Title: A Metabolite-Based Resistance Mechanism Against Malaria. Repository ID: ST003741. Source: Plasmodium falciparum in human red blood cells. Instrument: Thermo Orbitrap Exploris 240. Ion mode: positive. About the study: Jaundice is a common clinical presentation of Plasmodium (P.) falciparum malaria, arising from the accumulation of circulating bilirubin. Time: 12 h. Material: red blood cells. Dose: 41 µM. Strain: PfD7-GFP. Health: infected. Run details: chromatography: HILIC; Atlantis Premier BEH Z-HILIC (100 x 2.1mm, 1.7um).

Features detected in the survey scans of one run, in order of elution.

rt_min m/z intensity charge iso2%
16.75 799.684 2.9e5 - -
16.75 805.364 2.6e5 - -
16.75 795.263 1.8e5 - -
16.75 897.233 1.7e5 - -
16.75 807.046 1.5e5 - -
16.75 291.976 1.3e5 - -
16.77 840.555 5.2e5 - -
16.77 891.821 3.8e5 - -
16.77 760.549 2.9e5 - -
16.77 838.053 2.2e5 - -
16.77 895.465 2.2e5 - -
16.77 799.892 2.0e5 - -
16.77 799.945 1.7e5 - -
16.77 796.578 1.6e5 - -
16.79 796.316 3.8e5 - -
16.79 723.288 3.3e5 - -
16.79 838.108 2.5e5 - -
16.79 796.685 2.3e5 - -
16.79 839.832 1.6e5 - -
16.79 857.067 1.3e5 - -
16.80 758.249 2.6e5 - -
16.80 721.526 2.0e5 - -
16.80 760.250 1.8e5 - -
16.80 794.050 1.5e5 - -
16.80 889.408 1.3e5 - -
16.82 228.195 3.5e5 - -
16.82 842.943 3.2e5 - -
16.82 844.663 2.6e5 - -
16.82 850.500 2.4e5 - -
16.82 838.164 2.4e5 - -
16.82 844.109 2.2e5 - -
16.82 277.158 2.0e5 - -
16.82 758.051 1.9e5 - -
16.82 890.117 1.5e5 - -
16.82 843.219 1.5e5 - -
16.82 188.128 1.4e5 - -
16.82 845.385 1.4e5 - -
16.82 802.153 1.4e5 - -
16.82 845.607 1.3e5 - -
16.83 723.192 2.2e5 - -
16.83 756.550 2.2e5 - -
16.83 794.894 1.4e5 - -
16.83 836.385 9.7e4 - -
16.85 846.773 2.2e5 - -
16.85 802.313 2.0e5 - -
16.85 837.772 1.5e5 - -
16.85 793.997 1.5e5 - -
16.85 803.628 1.1e5 - -
16.85 895.230 9.6e4 - -
16.86 844.441 3.0e5 - -
16.86 843.331 2.5e5 - -
16.86 802.417 1.8e5 - -
16.86 837.997 1.6e5 3 -
16.86 838.775 1.6e5 - -
16.86 755.149 1.5e5 - -
16.86 805.739 1.3e5 - -
16.86 850.612 1.3e5 - -
16.88 759.150 1.9e5 - -
16.88 798.683 1.7e5 - -
16.88 837.887 1.7e5 - -
16.88 797.789 1.5e5 - -
16.88 756.399 1.5e5 - -
16.88 893.584 1.2e5 - -
16.89 839.667 2.0e5 - -
16.89 170.117 1.7e5 - -
16.91 844.606 2.4e5 - -
16.91 837.941 2.3e5 - -
16.91 756.450 1.8e5 - -
16.91 839.723 1.5e5 - -
16.91 837.163 1.4e5 - -
16.91 857.869 1.1e5 - -
16.92 758.300 2.7e5 - -
16.92 796.474 2.3e5 - -
16.92 797.684 1.6e5 - -
16.92 714.558 1.6e5 - -
16.92 891.410 1.3e5 - -
16.92 805.419 1.2e5 - -
16.92 88.562 1.0e5 - -
16.92 756.299 1.0e5 - -
16.94 840.221 2.8e5 2 -
16.94 839.776 2.2e5 - -
16.94 794.630 1.8e5 - -
16.94 805.476 1.7e5 - -
16.94 801.313 1.7e5 - -
16.94 891.587 1.4e5 - -
16.94 895.466 1.3e5 - -
16.94 144.957 1.2e5 - -
16.94 837.051 9.6e4 - -
16.94 888.820 9.5e4 - -
16.96 759.251 2.9e5 - -
16.96 844.055 2.7e5 2 -
16.96 797.632 2.6e5 - -
16.96 796.051 2.1e5 - -
16.96 714.725 1.9e5 - -
16.96 760.198 1.7e5 - -
16.96 795.209 1.5e5 - -
16.96 805.685 1.4e5 - -
16.96 839.497 1.4e5 - -
16.96 754.899 1.3e5 - -
16.96 889.115 1.2e5 - -
16.96 802.576 1.2e5 - -
16.96 760.096 1.2e5 - -
16.96 885.407 1.2e5 - -
16.96 794.579 1.1e5 - -
16.96 755.201 1.0e5 - -
16.96 845.717 8.4e4 - -
16.96 835.553 7.6e4 - -
16.97 840.944 4.2e5 - -
16.97 844.830 2.5e5 1 -
16.97 714.809 1.8e5 - -
16.97 799.839 1.6e5 - -
16.97 757.701 1.5e5 - -
16.97 892.879 1.4e5 - -
16.97 843.108 1.3e5 - -
16.97 762.299 1.2e5 - -
16.97 839.834 1.0e5 - -
16.97 845.275 9.9e4 - -
16.99 757.601 2.9e5 - -
16.99 840.555 2.8e5 - -
16.99 894.112 2.7e5 - -
16.99 794.735 2.3e5 - -
16.99 891.528 1.9e5 - -
16.99 688.547 1.4e5 - -
16.99 839.887 1.3e5 - -
16.99 889.527 1.2e5 - -
17.00 840.108 2.2e5 - -
17.00 793.945 2.0e5 1 -
17.00 799.997 1.9e5 - -
17.00 794.840 1.9e5 - -
17.00 779.244 1.4e5 - -
17.00 896.758 1.1e5 - -
17.00 93.494 1.1e5 - -
17.02 759.552 4.7e5 - -
17.02 723.335 2.7e5 - -
17.02 760.047 1.6e5 - -
17.02 721.526 1.6e5 - -
17.02 838.552 1.4e5 2 -
17.02 800.630 1.4e5 - -
17.02 793.892 1.4e5 - -
17.02 136.061 9.8e4 - -
17.02 756.250 9.8e4 - -
17.03 887.939 2.2e5 - -
17.03 894.054 2.1e5 - -
17.03 846.718 1.8e5 - -
17.03 802.524 1.6e5 - -
17.03 760.148 1.5e5 - -
17.03 759.900 1.3e5 - -
17.03 721.049 8.2e4 - -
17.05 838.832 3.4e5 - -
17.05 838.776 3.0e5 - -
17.05 888.174 2.6e5 - -
17.05 688.593 1.6e5 - -
17.05 850.336 1.5e5 - -
17.05 797.736 1.5e5 - -
17.05 268.104 1.2e5 - -
17.05 840.890 1.1e5 - -
17.06 844.496 4.3e5 - -
17.06 799.685 3.2e5 - -
17.06 838.942 3.1e5 - -
17.06 800.050 2.5e5 - -
17.06 844.218 2.2e5 - -
17.06 800.155 1.9e5 - -
17.06 846.494 1.8e5 - -
17.06 890.292 1.6e5 - -
17.06 754.399 1.5e5 - -
17.06 890.114 1.4e5 - -
17.06 755.099 1.2e5 - -
17.06 889.467 9.8e4 - -
17.06 846.550 9.5e4 - -
17.06 88.550 7.3e4 - -
17.08 887.174 2.2e5 - -
17.08 798.998 2.0e5 - -
17.08 843.055 1.9e5 - -
17.08 794.998 1.7e5 - -
17.08 793.997 1.6e5 - -
17.08 759.701 1.6e5 - -
17.08 843.164 1.2e5 - -
17.08 882.576 1.2e5 - -
17.09 894.290 2.5e5 - -
17.09 838.720 2.1e5 2 -
17.09 794.050 2.0e5 - -
17.09 795.367 2.0e5 - -
17.09 93.476 1.5e5 - -
17.09 759.947 1.3e5 - -
17.09 845.663 1.2e5 - -
17.09 795.313 1.2e5 - -
17.09 839.887 1.1e5 - -
17.09 840.054 1.1e5 - -
17.09 888.704 1.1e5 - -
17.11 800.313 3.4e5 - -
17.11 889.998 2.9e5 - -
17.11 890.058 2.5e5 - -
17.11 894.467 2.5e5 - -
17.11 887.997 2.1e5 - -
17.11 886.467 2.0e5 - -
17.11 893.702 1.9e5 - -
17.11 888.233 1.8e5 - -
17.11 805.581 1.7e5 - -
17.11 892.820 1.6e5 - -
17.11 845.772 1.2e5 - -
17.11 93.470 1.1e5 - -
17.11 149.952 1.1e5 - -
17.11 846.052 8.2e4 - -
17.12 796.263 3.2e5 - -
17.12 891.236 2.6e5 - -
17.12 797.580 2.5e5 - -
17.12 893.995 2.4e5 - -
17.12 894.231 2.3e5 - -
17.12 794.155 1.8e5 - -
17.12 802.260 1.4e5 - -
17.12 845.107 1.4e5 - -
17.12 795.630 1.3e5 - -
17.12 759.848 8.6e4 - -
17.14 840.499 4.6e5 - -
17.14 723.383 2.5e5 - -
17.14 779.882 2.2e5 - -
17.14 892.939 2.1e5 - -
17.14 837.219 1.9e5 - -
17.14 892.761 1.7e5 - -
17.14 896.583 1.6e5 - -
17.14 779.973 1.5e5 - -
17.14 891.410 1.5e5 - -
17.14 798.893 1.5e5 - -
17.14 794.419 1.4e5 - -
17.14 758.752 1.2e5 - -
17.14 839.388 1.2e5 - -
17.14 885.742 1.2e5 - -
17.15 721.240 5.2e5 - -
17.15 889.763 3.6e5 - -
17.15 889.704 2.8e5 - -
17.15 721.574 2.1e5 - -
17.15 794.578 1.7e5 - -
17.15 888.879 1.6e5 - -
17.15 892.410 1.5e5 - -
17.15 839.609 1.4e5 - -
17.15 887.292 1.4e5 - -
17.15 805.740 1.3e5 - -
17.15 793.156 1.2e5 - -
17.15 888.762 1.2e5 - -
17.15 88.556 1.0e5 - -
17.17 796.210 3.8e5 - -
17.17 794.893 2.8e5 - -
17.17 797.737 2.6e5 1 -
17.17 797.842 2.0e5 - -
17.17 840.776 1.8e5 - -
17.17 796.683 1.7e5 1 -
17.17 891.762 1.7e5 - -
17.17 896.290 1.6e5 - -
17.17 893.818 1.4e5 - -
17.17 846.273 1.2e5 - -
17.17 757.899 8.1e4 - -
17.18 757.552 5.6e5 - -
17.18 850.225 2.7e5 - -
17.18 64.016 2.7e5 - -
17.18 800.260 2.4e5 1 -
17.18 846.831 2.3e5 - -
17.18 802.418 2.2e5 - -
17.18 802.367 2.1e5 - -
17.18 799.945 2.1e5 - -
17.18 805.635 2.0e5 - -
17.18 797.895 1.9e5 - -
17.18 795.104 1.7e5 - -
17.18 887.408 1.7e5 - -
17.18 186.981 1.7e5 - -
17.18 894.524 1.6e5 1 85
17.18 758.600 1.5e5 - -
17.18 839.332 1.4e5 - -
17.18 896.761 1.4e5 - -
17.18 846.161 1.2e5 - -
17.18 714.642 1.2e5 - -
17.18 757.750 1.2e5 - -
17.18 896.467 1.1e5 - -
17.18 845.882 1.1e5 - -
17.20 794.841 3.4e5 - -
17.20 800.207 2.5e5 - -
17.20 888.056 2.5e5 - -
17.20 756.499 2.2e5 - -
17.20 839.776 1.8e5 - -
17.20 842.054 1.8e5 - -
17.20 843.220 1.6e5 - -
17.20 845.996 1.5e5 - -
17.20 891.469 1.5e5 - -
17.20 840.832 1.5e5 - -
17.20 850.392 1.5e5 - -
17.20 688.456 1.3e5 - -
17.20 88.568 1.1e5 - -
17.20 845.607 1.1e5 - -
17.20 795.946 1.0e5 - -
17.20 93.501 8.6e4 - -
17.20 352.245 6.6e4 - -
17.22 841.890 2.6e5 - -
17.22 857.769 2.4e5 - -
17.22 759.602 2.3e5 2 -
17.22 798.946 1.9e5 - -
17.22 845.053 1.7e5 - -
17.22 837.275 1.7e5 - -
17.22 889.586 1.7e5 - -
17.22 839.221 1.7e5 3 -
17.22 850.169 1.6e5 - -
17.22 794.103 1.6e5 - -
17.22 845.718 1.4e5 - -
17.22 847.384 1.2e5 - -
17.22 799.787 1.2e5 - -
17.22 762.298 1.1e5 - -
17.22 837.830 1.0e5 - -
17.23 894.407 2.4e5 - -
17.23 723.145 2.2e5 - -
17.23 795.262 2.1e5 - -
17.23 793.996 1.6e5 - -
17.23 798.580 1.5e5 - -
17.23 721.049 1.5e5 - -
17.23 754.998 1.3e5 - -
17.23 885.522 1.2e5 - -
17.23 88.574 1.1e5 - -
17.25 840.278 3.6e5 - -
17.25 796.104 3.2e5 - -
17.25 757.001 3.0e5 - -
17.25 894.348 2.3e5 - -
17.25 893.936 1.9e5 - -
17.25 93.482 1.4e5 - -
17.25 848.217 1.4e5 - -
17.25 802.680 1.2e5 - -
17.25 93.464 1.1e5 - -
17.26 840.443 5.6e5 - -
17.26 857.368 4.8e5 - -
17.26 721.383 3.2e5 - -
17.26 721.430 2.5e5 - -
17.26 846.940 2.4e5 - -
17.26 891.294 2.1e5 - -
17.26 721.526 2.0e5 - -
17.26 802.261 1.8e5 - -
17.26 887.348 1.7e5 - -
17.26 885.632 1.7e5 - -
17.26 889.234 1.5e5 - -
17.26 797.789 1.5e5 - -
17.26 754.898 1.5e5 - -
17.26 889.525 1.2e5 - -
17.26 896.818 1.1e5 - -
17.26 847.439 1.0e5 3 -
17.26 887.820 1.0e5 - -
17.26 194.975 9.6e4 - -
17.26 857.970 9.3e4 - -
17.28 838.220 3.0e5 - -
17.28 796.421 2.8e5 - -
17.28 893.878 2.6e5 - -
17.28 841.945 2.6e5 - -
17.28 798.052 2.5e5 - -
17.28 797.947 2.3e5 - -
17.28 723.240 2.3e5 - -
17.28 796.052 2.0e5 - -
17.28 888.115 1.9e5 - -
17.28 839.720 1.9e5 - -
17.28 837.941 1.8e5 - -
17.28 887.233 1.8e5 - -
17.28 756.350 1.8e5 - -
17.28 887.879 1.6e5 - -
17.28 794.156 1.6e5 1 -
17.28 794.262 1.3e5 - -
17.28 93.488 1.3e5 - -
17.28 805.583 9.3e4 - -
17.28 88.580 9.3e4 - -
17.29 838.998 2.6e5 - -
17.29 800.102 2.0e5 - -
17.29 802.208 1.8e5 - -
17.29 850.503 1.6e5 - -
17.29 891.527 1.5e5 - -
17.29 837.105 1.5e5 - -
17.31 798.211 3.4e5 - -
17.31 796.158 3.1e5 - -
17.31 721.478 3.0e5 - -
17.31 894.172 2.8e5 - -
17.31 890.353 2.8e5 - -
17.31 844.273 2.3e5 - -
17.31 888.410 1.9e5 - -
17.31 891.706 1.8e5 - -
17.31 759.151 1.7e5 - -
17.31 843.166 1.7e5 - -
17.31 794.788 1.7e5 - -
17.31 888.351 1.7e5 - -
17.31 891.646 1.6e5 - -
17.31 888.996 1.6e5 - -
17.31 759.752 1.6e5 - -
17.31 151.096 1.3e5 - -
17.31 795.000 1.3e5 - -
17.31 757.701 1.2e5 - -
17.31 847.107 1.2e5 - -
17.31 779.244 1.2e5 - -
17.31 98.968 7.8e4 - -
17.32 892.999 3.1e5 - -
17.32 841.999 1.9e5 1 -
17.32 756.400 1.7e5 - -
17.32 838.555 1.7e5 3 -
17.32 837.164 1.6e5 - -
17.32 894.230 1.6e5 - -
17.32 892.587 1.4e5 - -
17.32 192.976 1.4e5 - -
17.32 723.287 1.3e5 - -
17.32 758.149 1.2e5 - -
17.32 887.582 1.2e5 - -
17.32 846.163 1.1e5 2 -
